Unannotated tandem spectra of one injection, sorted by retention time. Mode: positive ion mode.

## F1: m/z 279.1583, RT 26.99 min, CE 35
# mass/charge | I
149.039 | 7.0
167.022 | 7.1
204.854 | 100.0
215.113 | 4.7
232.875 | 7.0
234.939 | 4.8
238.033 | 6.6
243.139 | 8.7
261.194 | 7.5

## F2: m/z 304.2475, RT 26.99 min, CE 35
# mass/charge | I
182.837 | 4.3
199.036 | 10.4
227.226 | 7.1
243.945 | 3.7
258.148 | 25.3
258.885 | 24.3
262.951 | 99.7
263.800 | 13.3
274.873 | 8.4
276.287 | 3.2
277.117 | 6.4
280.750 | 3.3
286.122 | 13.0
286.825 | 100.0
294.817 | 6.5

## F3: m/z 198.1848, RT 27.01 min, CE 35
# mass/charge | I
67.022 | 12.9
68.950 | 50.3
71.080 | 9.6
71.931 | 10.5
80.923 | 22.3
82.927 | 100.0
91.084 | 7.0
92.960 | 46.4
95.057 | 56.1
97.005 | 89.2
98.046 | 16.4
99.968 | 32.5
104.978 | 3.5
107.056 | 17.2
109.043 | 5.9
110.924 | 36.6
114.145 | 19.3
121.059 | 93.1
124.005 | 21.1
125.045 | 16.8
128.034 | 20.7
135.141 | 44.6
137.122 | 27.7
137.936 | 5.2
138.870 | 26.7
154.093 | 20.5
156.140 | 8.3
156.827 | 21.1
161.095 | 10.0
178.195 | 4.4
180.070 | 51.2
181.204 | 9.2

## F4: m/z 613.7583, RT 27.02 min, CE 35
# mass/charge | I
283.261 | 33.5
295.014 | 30.0
360.822 | 100.0
425.183 | 49.0
455.406 | 22.1

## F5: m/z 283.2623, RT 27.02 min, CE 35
# mass/charge | I
121.090 | 6.7
133.005 | 8.2
135.028 | 3.7
149.040 | 11.5
176.997 | 11.9
181.031 | 3.2
199.049 | 7.8
209.030 | 3.7
227.172 | 7.1
237.244 | 3.2
241.175 | 9.0
241.929 | 10.5
259.973 | 6.8
265.202 | 100.0
273.314 | 4.2

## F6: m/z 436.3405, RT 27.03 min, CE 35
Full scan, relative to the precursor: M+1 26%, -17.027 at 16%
# mass/charge | I
227.152 | 4.3
279.158 | 3.4
391.210 | 100.0
394.813 | 15.6
396.020 | 3.8
406.049 | 4.7
418.187 | 9.1
419.341 | 10.3

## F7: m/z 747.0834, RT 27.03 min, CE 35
# mass/charge | I
333.241 | 100.0

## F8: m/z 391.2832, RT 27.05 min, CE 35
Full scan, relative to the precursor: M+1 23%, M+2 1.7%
# mass/charge | I
148.986 | 68.7
150.093 | 36.2
167.041 | 100.0
167.921 | 7.7
260.804 | 5.3
262.182 | 7.3
279.032 | 30.5
280.070 | 70.1
289.169 | 6.5
332.350 | 6.2
351.028 | 7.3
361.338 | 21.8
374.421 | 11.9
375.251 | 4.2

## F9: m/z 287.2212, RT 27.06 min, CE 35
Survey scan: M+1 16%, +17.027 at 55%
# mass/charge | I
110.844 | 12.5
149.127 | 5.3
156.827 | 14.2
159.131 | 7.8
161.106 | 49.8
187.162 | 11.4
222.949 | 7.5
225.030 | 74.0
227.226 | 16.0
229.079 | 22.6
230.808 | 8.7
241.275 | 18.3
242.996 | 22.0
245.947 | 41.7
251.192 | 15.8
256.204 | 14.5
267.907 | 19.9
269.209 | 100.0

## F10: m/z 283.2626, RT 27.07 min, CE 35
# mass/charge | I
95.078 | 4.7
109.092 | 4.2
133.028 | 13.1
135.034 | 3.4
137.017 | 3.7
148.992 | 7.5
163.107 | 3.3
169.198 | 3.2
171.000 | 4.7
176.967 | 16.0
195.133 | 3.6
199.067 | 5.5
213.179 | 5.4
221.057 | 3.8
224.902 | 5.6
241.076 | 10.8
241.823 | 9.8
247.184 | 70.5
247.856 | 3.2
265.205 | 100.0

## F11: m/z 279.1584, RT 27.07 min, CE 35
# mass/charge | I
149.067 | 17.7
166.911 | 17.5
204.934 | 100.0
218.995 | 6.6
223.174 | 4.4
233.106 | 3.6
237.152 | 3.9
237.882 | 5.4
261.153 | 19.5

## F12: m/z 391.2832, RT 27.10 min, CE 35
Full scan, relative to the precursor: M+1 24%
# mass/charge | I
148.999 | 100.0
149.995 | 31.2
166.912 | 28.2
167.844 | 26.4
220.921 | 5.3
260.170 | 7.1
260.929 | 14.2
270.067 | 8.4
278.944 | 10.3
280.009 | 68.0
313.183 | 4.3
316.127 | 14.8
332.677 | 3.1
350.904 | 19.3
363.703 | 3.8
373.864 | 7.9

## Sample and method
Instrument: LTQ-FT (Thermo Fisher Scientific)
Sample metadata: blank or medium control
Dataset: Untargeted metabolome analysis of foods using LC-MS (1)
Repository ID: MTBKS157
